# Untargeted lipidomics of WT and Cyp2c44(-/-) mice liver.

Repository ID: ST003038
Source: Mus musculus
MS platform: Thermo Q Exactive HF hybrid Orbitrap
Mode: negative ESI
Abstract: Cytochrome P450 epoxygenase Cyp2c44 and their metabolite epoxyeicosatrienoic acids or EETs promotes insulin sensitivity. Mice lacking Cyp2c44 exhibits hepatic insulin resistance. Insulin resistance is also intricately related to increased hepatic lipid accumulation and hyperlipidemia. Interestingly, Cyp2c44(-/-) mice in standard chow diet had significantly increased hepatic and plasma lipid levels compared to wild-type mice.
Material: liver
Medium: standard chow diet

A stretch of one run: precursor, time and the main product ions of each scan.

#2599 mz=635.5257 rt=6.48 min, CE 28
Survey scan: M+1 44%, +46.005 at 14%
#Peak m/z	rel_int (%)
279.233	100.0
280.237	7.2
635.516	3.8

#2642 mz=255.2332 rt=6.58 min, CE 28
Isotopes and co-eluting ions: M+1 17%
#Peak m/z	rel_int (%)
87.009	0.6
255.233	100.0

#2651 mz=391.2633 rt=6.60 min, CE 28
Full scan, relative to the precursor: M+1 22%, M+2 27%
#Peak m/z	rel_int (%)
57.035	53.7
59.014	44.8
61.988	100.0
87.009	59.4
97.066	44.1
113.062	50.7
282.092	40.5
300.952	96.2
363.135	40.1

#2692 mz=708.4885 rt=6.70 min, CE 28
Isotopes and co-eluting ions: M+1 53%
#Peak m/z	rel_int (%)
57.035	0.5
59.014	0.7
61.988	1.0
177.116	0.6
281.250	0.5
283.264	0.8
300.950	0.8
708.489	100.0

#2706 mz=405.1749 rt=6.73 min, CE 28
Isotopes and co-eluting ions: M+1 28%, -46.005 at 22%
#Peak m/z	rel_int (%)
57.035	2.3
59.014	3.1
61.988	3.3
84.939	7.7
87.009	3.1
99.926	55.2
100.934	20.5
115.921	12.6
116.929	65.0
117.929	2.5
149.061	5.0
255.233	13.7
294.057	3.3
300.976	3.9
369.153	2.7
387.164	4.4
401.145	2.8
405.174	100.0

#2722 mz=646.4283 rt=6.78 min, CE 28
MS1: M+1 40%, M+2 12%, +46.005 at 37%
#Peak m/z	rel_int (%)
57.976	11.3
61.988	12.1
98.007	13.7
113.018	4.0
124.010	59.0
125.018	50.9
140.005	36.6
141.013	24.8
183.102	4.8
214.892	3.3
255.233	3.1
259.091	25.7
275.086	100.0
276.089	5.8
283.264	12.9
303.082	21.7
362.154	3.1

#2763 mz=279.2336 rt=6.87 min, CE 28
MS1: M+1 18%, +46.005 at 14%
#Peak m/z	rel_int (%)
110.038	0.7
279.233	100.0

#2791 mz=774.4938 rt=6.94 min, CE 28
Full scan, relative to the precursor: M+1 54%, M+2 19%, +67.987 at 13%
#Peak m/z	rel_int (%)
61.988	10.6
78.959	15.0
140.012	10.5
152.997	6.1
196.038	11.1
237.186	7.4
249.187	7.1
255.233	30.3
267.197	100.0
268.199	4.2
275.165	4.9
283.265	31.5
293.177	51.6
293.213	9.8
311.186	30.7
311.224	24.7
480.309	4.6
774.500	75.9

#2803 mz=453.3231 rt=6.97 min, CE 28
#Peak m/z	rel_int (%)
59.014	9.6
87.009	3.5
118.067	3.1
160.979	3.5
169.913	3.2
255.233	10.0
256.236	4.3
295.227	3.1
300.950	9.8
391.396	61.5
407.391	3.7
409.370	3.1
435.386	100.0
436.389	7.1

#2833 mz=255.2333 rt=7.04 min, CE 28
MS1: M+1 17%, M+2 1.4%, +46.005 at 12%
#Peak m/z	rel_int (%)
63.807	1.1
255.233	100.0

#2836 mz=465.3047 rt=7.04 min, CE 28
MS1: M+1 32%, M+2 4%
#Peak m/z	rel_int (%)
96.960	8.6
465.305	100.0

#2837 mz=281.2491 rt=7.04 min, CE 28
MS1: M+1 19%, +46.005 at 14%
#Peak m/z	rel_int (%)
281.174	1.1
281.249	100.0
281.346	0.6

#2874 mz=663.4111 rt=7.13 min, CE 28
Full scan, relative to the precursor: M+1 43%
#Peak m/z	rel_int (%)
59.014	4.4
116.929	8.3
137.098	8.2
153.092	5.3
192.079	4.1
199.133	7.0
221.118	5.7
255.233	100.0
256.236	6.1
261.114	11.6
263.129	24.0
275.128	4.0
283.265	5.8
300.980	5.9
301.144	4.2
381.175	19.8
382.177	32.4
465.304	4.6

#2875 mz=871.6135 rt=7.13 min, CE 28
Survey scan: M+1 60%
#Peak m/z	rel_int (%)
96.960	20.3
255.235	4.6
465.305	100.0
466.308	11.5

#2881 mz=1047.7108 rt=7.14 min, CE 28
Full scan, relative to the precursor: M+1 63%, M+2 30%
#Peak m/z	rel_int (%)
96.960	20.1
465.305	100.0
466.308	11.9

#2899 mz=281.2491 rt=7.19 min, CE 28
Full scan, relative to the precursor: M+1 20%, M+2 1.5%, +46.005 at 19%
#Peak m/z	rel_int (%)
70.311	1.1
281.249	100.0

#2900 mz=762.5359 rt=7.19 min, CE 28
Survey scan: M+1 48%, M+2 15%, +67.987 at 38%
#Peak m/z	rel_int (%)
61.988	0.7
71.049	0.8
78.959	0.6
79.957	0.5
255.233	1.1
281.249	1.1
295.229	0.8
296.232	0.7
301.182	0.7
762.536	100.0

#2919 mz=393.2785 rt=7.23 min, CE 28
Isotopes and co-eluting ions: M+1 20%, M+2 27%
#Peak m/z	rel_int (%)
63.351	24.2
70.182	23.0
70.201	22.4
70.559	22.9
107.241	23.1
109.030	33.9
217.296	33.4
254.016	28.9
255.233	100.0

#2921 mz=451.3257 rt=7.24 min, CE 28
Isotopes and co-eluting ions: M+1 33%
#Peak m/z	rel_int (%)
57.035	0.6
206.023	0.6
255.232	1.0
281.248	1.2
300.970	2.5
407.392	1.2
409.371	0.9
451.325	100.0

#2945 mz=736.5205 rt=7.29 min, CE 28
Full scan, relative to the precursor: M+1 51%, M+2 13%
#Peak m/z	rel_int (%)
56.943	1.4
61.988	1.8
83.964	1.2
180.080	1.4
300.963	2.7
507.479	1.4
574.031	1.6
736.520	100.0

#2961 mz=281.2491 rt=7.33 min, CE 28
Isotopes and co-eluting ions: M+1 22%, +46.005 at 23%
#Peak m/z	rel_int (%)
281.139	1.1
281.175	1.8
281.249	100.0
281.341	0.6

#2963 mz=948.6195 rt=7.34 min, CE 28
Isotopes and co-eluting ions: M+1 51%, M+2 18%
#Peak m/z	rel_int (%)
78.959	24.9
125.001	12.7
152.996	18.4
281.249	75.0
347.260	100.0
348.263	8.7
361.275	5.8
365.271	12.3
379.286	14.1
417.241	6.0
445.272	7.4
783.520	46.5
784.519	9.3
809.538	13.9
810.545	6.7
854.588	6.2
868.609	66.7
869.613	14.2

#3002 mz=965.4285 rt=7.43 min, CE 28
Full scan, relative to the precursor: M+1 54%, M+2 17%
#Peak m/z	rel_int (%)
78.959	59.9
99.927	11.7
150.980	11.6
152.996	46.5
164.905	11.7
179.893	26.3
180.900	19.6
181.909	11.8
195.007	10.5
196.895	29.6
209.022	9.4
235.918	9.0
236.927	28.9
237.934	14.0
300.961	21.2
547.154	13.5
947.417	60.8
965.425	100.0

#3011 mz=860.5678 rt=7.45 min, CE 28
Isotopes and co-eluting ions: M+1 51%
#Peak m/z	rel_int (%)
78.959	6.2
140.012	5.4
196.038	4.5
281.249	47.6
282.253	3.3
283.265	14.5
291.197	6.7
309.208	5.7
347.260	100.0
348.263	8.8
365.270	14.4
478.293	3.2
800.546	18.0
801.548	3.2
826.562	54.5
827.565	9.0
860.567	12.3

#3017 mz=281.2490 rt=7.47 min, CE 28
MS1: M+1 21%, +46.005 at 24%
#Peak m/z	rel_int (%)
281.139	1.0
281.175	1.9
281.249	100.0
281.345	0.8

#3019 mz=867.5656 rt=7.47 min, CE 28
#Peak m/z	rel_int (%)
69.034	9.7
78.959	9.5
152.996	11.6
168.044	6.0
213.248	4.8
255.233	45.6
256.236	22.3
281.228	6.1
283.237	7.1
284.243	9.6
327.234	17.1
328.237	19.8
329.242	8.3
343.229	6.1
344.232	5.6
806.539	7.3
807.539	100.0
808.550	21.1

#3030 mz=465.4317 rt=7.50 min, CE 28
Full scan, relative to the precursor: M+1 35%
#Peak m/z	rel_int (%)
465.273	0.5
465.308	0.7
465.371	1.8
465.432	100.0

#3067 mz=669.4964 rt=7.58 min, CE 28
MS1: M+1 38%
#Peak m/z	rel_int (%)
59.014	18.7
61.988	90.4
207.137	14.8
255.233	100.0
256.236	14.3
267.925	10.3
274.715	11.7
300.946	24.6
300.986	22.3
432.048	12.2
565.521	14.7

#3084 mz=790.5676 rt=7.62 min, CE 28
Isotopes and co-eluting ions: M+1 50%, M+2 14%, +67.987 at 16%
#Peak m/z	rel_int (%)
57.035	1.3
59.014	2.0
61.988	3.5
71.050	1.5
78.959	1.1
139.008	1.5
164.032	1.2
253.217	2.3
255.234	2.7
267.233	1.7
269.248	2.8
283.266	3.2
327.240	1.1
730.501	1.6
790.568	100.0

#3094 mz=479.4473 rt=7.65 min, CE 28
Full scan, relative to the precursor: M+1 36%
#Peak m/z	rel_int (%)
57.035	1.2
119.837	0.9
283.266	1.3
300.958	1.0
337.187	0.8
351.204	0.9
419.427	0.8
435.464	1.6
479.447	100.0

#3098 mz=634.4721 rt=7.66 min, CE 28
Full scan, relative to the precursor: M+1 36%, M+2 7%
#Peak m/z	rel_int (%)
212.891	1.0
212.916	1.0
347.226	1.8
350.236	1.4
364.254	31.4
365.257	2.0
380.248	6.8
406.264	8.0
616.442	1.4
634.472	100.0

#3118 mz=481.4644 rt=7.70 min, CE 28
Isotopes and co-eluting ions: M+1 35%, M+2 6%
#Peak m/z	rel_int (%)
59.014	1.5
255.234	0.6
284.268	0.8
300.967	1.2
463.417	1.0
481.465	100.0

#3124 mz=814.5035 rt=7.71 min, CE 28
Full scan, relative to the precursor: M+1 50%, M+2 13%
#Peak m/z	rel_int (%)
59.014	4.4
78.959	13.4
96.970	3.6
152.996	31.9
194.023	5.5
250.049	3.7
253.217	100.0
254.221	5.5
255.234	3.7
283.241	10.9
327.234	24.8
389.210	18.3
504.276	3.1
814.505	80.3

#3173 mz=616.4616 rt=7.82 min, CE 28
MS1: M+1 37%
#Peak m/z	rel_int (%)
350.238	100.0
351.241	6.4
616.462	60.5

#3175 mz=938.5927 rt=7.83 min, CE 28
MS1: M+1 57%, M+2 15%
#Peak m/z	rel_int (%)
78.959	7.5
112.986	8.8
168.043	4.3
229.197	3.0
283.243	13.3
327.233	29.1
550.330	3.2
568.341	9.8
878.573	100.0
879.577	16.6
938.582	7.7

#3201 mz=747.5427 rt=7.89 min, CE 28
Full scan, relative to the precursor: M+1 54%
#Peak m/z	rel_int (%)
59.014	25.4
78.959	35.9
111.941	26.5
139.007	28.3
196.039	28.9
255.233	53.0
256.238	36.2
300.954	100.0
346.088	25.2
374.107	24.5
388.409	26.3
427.520	32.1
452.277	37.2
453.281	40.6

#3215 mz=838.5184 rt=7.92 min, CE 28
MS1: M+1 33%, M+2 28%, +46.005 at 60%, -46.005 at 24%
#Peak m/z	rel_int (%)
59.014	8.7
61.988	8.2
78.959	12.9
168.044	12.0
217.264	4.0
224.069	7.1
255.232	3.8
259.243	7.8
277.217	11.1
279.233	22.9
283.242	6.1
301.218	9.5
303.234	100.0
304.237	5.5
327.234	23.3
778.538	3.6
788.527	34.3
789.529	7.3

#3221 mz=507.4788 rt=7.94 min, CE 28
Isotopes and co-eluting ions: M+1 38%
#Peak m/z	rel_int (%)
56.387	2.6
56.391	1.3
126.867	0.6
507.479	100.0

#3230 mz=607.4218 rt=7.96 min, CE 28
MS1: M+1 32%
#Peak m/z	rel_int (%)
59.014	100.0
85.029	8.7
477.241	8.3
547.511	90.8
549.490	11.7
563.540	25.1
589.520	9.3
607.423	13.3

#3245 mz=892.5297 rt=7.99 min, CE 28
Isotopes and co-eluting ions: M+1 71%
#Peak m/z	rel_int (%)
68.995	13.1
89.025	7.6
112.986	100.0
213.079	3.1
279.235	5.0
281.250	10.3
832.552	18.8
833.554	3.5

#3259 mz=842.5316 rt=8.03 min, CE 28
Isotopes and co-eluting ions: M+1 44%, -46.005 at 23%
#Peak m/z	rel_int (%)
59.014	3.3
78.959	14.3
96.970	4.0
152.996	29.9
194.023	5.2
229.195	3.1
250.048	3.6
255.233	9.8
281.249	100.0
282.252	6.7
283.243	12.8
319.228	3.1
327.234	22.8
417.242	17.6
782.537	13.4
842.536	83.9

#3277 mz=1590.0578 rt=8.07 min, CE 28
#Peak m/z	rel_int (%)
140.012	7.2
196.038	5.0
229.196	3.3
253.217	57.6
254.221	12.8
283.243	13.6
284.246	4.4
327.234	24.8
328.237	8.7
450.262	5.2
760.494	100.0
761.496	84.6
762.500	4.4

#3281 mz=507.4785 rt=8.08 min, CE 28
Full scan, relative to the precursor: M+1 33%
#Peak m/z	rel_int (%)
56.387	2.4
56.391	1.2
126.867	0.8
126.878	0.7
507.479	100.0

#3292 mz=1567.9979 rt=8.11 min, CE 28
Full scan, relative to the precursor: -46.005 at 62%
#Peak m/z	rel_int (%)
152.996	45.5
255.233	100.0
256.237	23.3
279.233	3.9
283.241	4.2
327.233	8.0
391.226	15.9
392.228	3.9
409.237	9.3
410.241	3.3
719.468	9.5
720.472	7.7
788.519	3.3
790.504	3.2
806.499	67.9
807.503	67.2
808.509	4.6

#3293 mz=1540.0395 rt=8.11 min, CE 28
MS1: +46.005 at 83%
#Peak m/z	rel_int (%)
140.012	3.3
253.217	35.0
279.233	4.9
283.244	9.5
300.966	3.5
327.234	16.5
736.491	3.6
760.494	100.0
761.497	11.6

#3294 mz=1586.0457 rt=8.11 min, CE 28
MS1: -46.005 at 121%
#Peak m/z	rel_int (%)
152.996	47.7
255.233	100.0
256.237	21.8
327.234	7.3
391.226	17.5
392.230	5.1
409.237	9.8
719.468	9.3
720.469	7.1
806.499	72.2
807.503	65.8
808.503	4.0

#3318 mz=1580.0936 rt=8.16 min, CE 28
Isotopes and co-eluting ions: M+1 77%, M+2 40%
#Peak m/z	rel_int (%)
168.043	4.5
227.202	7.6
253.217	30.8
255.233	26.4
257.227	4.9
279.233	100.0
280.236	3.8
301.218	22.0
303.234	21.4
714.509	14.4
740.524	29.3
764.524	35.9
774.529	11.7
790.542	17.9
800.547	29.7
824.547	28.0
825.540	4.3
850.561	13.8

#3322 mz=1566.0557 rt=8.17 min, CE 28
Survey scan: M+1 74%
#Peak m/z	rel_int (%)
140.012	6.6
196.038	6.7
259.243	3.6
279.234	46.2
280.238	11.0
283.242	11.9
284.246	3.5
300.952	3.9
303.234	32.0
304.238	7.6
327.234	21.2
328.236	6.7
476.277	4.1
760.499	10.9
761.493	12.9
786.509	100.0
787.513	93.9
788.511	5.3

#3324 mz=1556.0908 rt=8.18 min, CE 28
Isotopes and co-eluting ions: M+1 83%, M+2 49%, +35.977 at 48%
#Peak m/z	rel_int (%)
168.043	3.2
253.218	38.3
279.233	100.0
280.236	5.4
478.294	3.5
740.524	50.9
741.524	4.6
800.546	44.7
801.549	5.4

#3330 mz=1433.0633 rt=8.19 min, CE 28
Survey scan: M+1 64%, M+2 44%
#Peak m/z	rel_int (%)
168.043	3.1
224.069	4.5
255.233	4.6
257.227	3.1
259.240	3.2
279.233	21.3
281.249	16.7
300.964	20.4
301.218	13.6
303.234	28.3
627.500	100.0
628.504	8.7
653.510	10.7
764.524	4.4
790.540	71.3
791.534	6.6
1047.161	3.0
1433.063	50.2

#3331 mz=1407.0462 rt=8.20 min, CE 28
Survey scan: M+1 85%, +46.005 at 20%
#Peak m/z	rel_int (%)
255.233	37.4
257.227	8.5
301.218	34.2
480.314	3.9
627.500	100.0
628.504	11.3
764.525	68.6
765.528	8.8
1407.050	43.0

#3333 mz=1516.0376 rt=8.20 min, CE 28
#Peak m/z	rel_int (%)
140.012	5.2
196.038	3.4
253.217	42.6
255.233	15.4
259.244	5.8
281.228	3.0
303.234	53.4
450.264	4.3
736.493	100.0
737.496	8.6
760.494	41.7
761.505	4.4
1516.050	4.1

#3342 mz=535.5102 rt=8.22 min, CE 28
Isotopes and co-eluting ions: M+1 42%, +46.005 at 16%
#Peak m/z	rel_int (%)
120.914	1.2
300.943	1.7
300.978	2.0
473.475	1.6
491.485	1.5
517.463	1.6
535.512	100.0

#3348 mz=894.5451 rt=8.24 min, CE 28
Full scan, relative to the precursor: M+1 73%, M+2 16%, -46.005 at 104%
#Peak m/z	rel_int (%)
68.995	22.4
112.986	100.0
269.248	3.7
279.234	6.7
283.267	4.5
834.566	5.0

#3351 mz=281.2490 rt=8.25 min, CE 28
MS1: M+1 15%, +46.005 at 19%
#Peak m/z	rel_int (%)
217.264	2.2
281.249	100.0

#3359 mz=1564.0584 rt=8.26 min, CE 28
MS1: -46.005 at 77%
#Peak m/z	rel_int (%)
152.996	34.3
255.233	66.2
256.238	3.5
281.248	6.4
303.233	14.6
391.228	12.2
409.235	7.6
695.469	10.9
782.499	100.0
783.500	14.4
808.516	13.2

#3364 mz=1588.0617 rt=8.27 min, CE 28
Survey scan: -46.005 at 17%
#Peak m/z	rel_int (%)
152.996	45.4
255.233	100.0
256.236	22.3
300.974	3.7
303.234	16.8
304.236	5.1
391.227	19.8
392.231	5.6
409.237	10.7
410.240	3.2
695.464	9.9
696.470	7.6
782.499	79.1
783.503	65.3
784.504	4.0
833.517	4.5

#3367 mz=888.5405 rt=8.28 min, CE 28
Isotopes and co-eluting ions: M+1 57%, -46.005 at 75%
#Peak m/z	rel_int (%)
68.010	12.6
78.959	29.9
79.928	12.2
83.025	24.2
120.907	13.5
152.996	54.8
217.256	22.5
283.265	100.0
419.255	14.9
566.680	13.2
747.496	56.0
888.545	25.6

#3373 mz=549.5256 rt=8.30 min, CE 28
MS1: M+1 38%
#Peak m/z	rel_int (%)
58.052	0.6
61.059	2.3
61.063	1.0
549.526	100.0

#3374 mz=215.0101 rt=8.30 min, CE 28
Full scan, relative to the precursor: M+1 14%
#Peak m/z	rel_int (%)
59.014	1.4
82.063	1.6
135.005	1.7
153.092	1.8
171.103	4.5
197.119	2.3
215.010	100.0

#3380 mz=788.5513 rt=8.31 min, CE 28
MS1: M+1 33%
#Peak m/z	rel_int (%)
78.959	4.5
241.217	35.7
279.233	100.0
280.237	7.6
300.968	6.1
303.233	8.8
305.250	7.9
728.525	41.1
729.527	5.9

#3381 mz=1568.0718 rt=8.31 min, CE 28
#Peak m/z	rel_int (%)
140.012	6.5
196.038	7.2
255.234	7.4
257.228	9.3
279.234	22.8
281.249	42.5
282.253	11.0
300.951	7.6
301.218	37.6
302.221	9.8
303.233	22.9
304.236	6.9
478.292	3.9
736.496	10.4
737.494	9.0
762.509	100.0
763.513	86.2
764.514	4.6

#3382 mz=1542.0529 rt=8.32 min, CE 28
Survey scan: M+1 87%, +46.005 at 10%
#Peak m/z	rel_int (%)
140.012	3.7
196.038	3.4
255.233	44.3
257.228	9.4
301.218	33.0
452.281	3.5
736.493	100.0
737.498	10.4
1542.052	4.3

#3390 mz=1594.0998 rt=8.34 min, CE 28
#Peak m/z	rel_int (%)
241.218	33.2
255.233	55.6
279.233	100.0
280.237	21.6
281.249	19.7
301.217	16.0
303.235	18.5
327.234	25.6
728.524	38.2
729.528	27.0
762.510	35.4
763.513	30.7
788.534	46.9
789.537	43.5
790.541	54.2
791.546	34.1
850.561	30.3
851.568	29.2

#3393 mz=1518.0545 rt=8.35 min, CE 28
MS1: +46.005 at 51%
#Peak m/z	rel_int (%)
140.012	3.8
196.038	3.3
253.218	35.4
255.233	16.7
277.218	25.5
279.233	95.2
280.236	4.0
300.950	7.3
301.216	4.6
712.493	100.0
713.490	7.1
736.490	4.5
762.510	8.3
1518.057	5.6

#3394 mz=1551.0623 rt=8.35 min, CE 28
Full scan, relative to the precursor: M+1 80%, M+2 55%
#Peak m/z	rel_int (%)
152.996	11.4
255.233	30.2
279.200	5.0
279.233	79.4
280.239	6.0
281.248	8.1
300.972	8.6
744.496	4.5
745.502	100.0
746.504	11.9
991.834	3.3

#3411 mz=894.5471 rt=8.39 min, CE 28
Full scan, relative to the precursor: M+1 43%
#Peak m/z	rel_int (%)
68.995	36.9
112.986	100.0
255.233	4.1
300.982	4.7
894.555	3.4

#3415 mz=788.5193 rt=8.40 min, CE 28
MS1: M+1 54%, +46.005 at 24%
#Peak m/z	rel_int (%)
59.014	4.8
78.959	8.4
140.012	11.3
196.038	7.3
229.196	4.1
279.235	4.1
281.249	100.0
282.253	7.1
283.243	20.4
327.234	49.4
328.238	3.7
478.293	5.4
788.526	70.1

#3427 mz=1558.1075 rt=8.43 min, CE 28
#Peak m/z	rel_int (%)
168.043	7.4
224.069	6.6
227.202	3.2
253.217	98.8
255.233	100.0
259.243	8.4
281.249	8.1
300.958	12.3
303.234	73.1
480.310	7.8
716.524	59.8
717.524	4.3
766.541	67.0
767.537	4.6
776.543	53.7
777.545	5.7
826.561	56.2
827.567	5.5

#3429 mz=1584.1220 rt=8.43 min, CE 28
#Peak m/z	rel_int (%)
168.043	9.9
253.217	54.5
255.233	91.5
279.233	36.9
281.249	100.0
303.234	90.7
480.311	9.6
716.524	12.9
742.541	62.8
762.506	14.1
763.513	20.1
764.517	10.2
766.541	76.2
792.555	17.1
802.563	58.3
826.561	52.0
827.557	8.6
852.575	13.8

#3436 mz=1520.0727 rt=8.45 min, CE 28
#Peak m/z	rel_int (%)
140.012	7.7
196.038	6.4
229.196	3.7
255.233	64.2
256.237	14.9
283.244	19.0
284.247	6.1
327.234	30.0
328.237	9.9
452.279	6.1
762.509	100.0
763.512	92.6
764.514	4.8
788.526	3.8
789.529	3.6

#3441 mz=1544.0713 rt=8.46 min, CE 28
#Peak m/z	rel_int (%)
255.233	35.1
283.243	10.4
300.978	4.0
327.233	15.8
452.280	3.5
762.509	100.0
763.513	9.5

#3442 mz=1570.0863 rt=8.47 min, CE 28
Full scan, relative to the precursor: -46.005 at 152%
#Peak m/z	rel_int (%)
140.012	4.2
197.458	3.7
255.233	28.1
262.957	3.0
274.143	3.2
281.249	34.4
283.243	16.4
300.964	26.0
327.233	30.5
378.117	3.4
478.289	3.4
762.509	71.7
763.515	7.1
788.525	100.0
789.525	5.7
1110.943	3.0
1570.076	5.5

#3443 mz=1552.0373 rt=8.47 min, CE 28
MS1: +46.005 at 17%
#Peak m/z	rel_int (%)
140.012	5.9
196.038	6.3
229.196	4.3
255.233	37.0
279.234	8.2
281.249	40.0
283.243	19.2
300.963	7.3
327.234	30.4
478.295	3.5
762.509	83.6
763.510	10.0
788.525	100.0
789.528	11.0
794.536	4.9
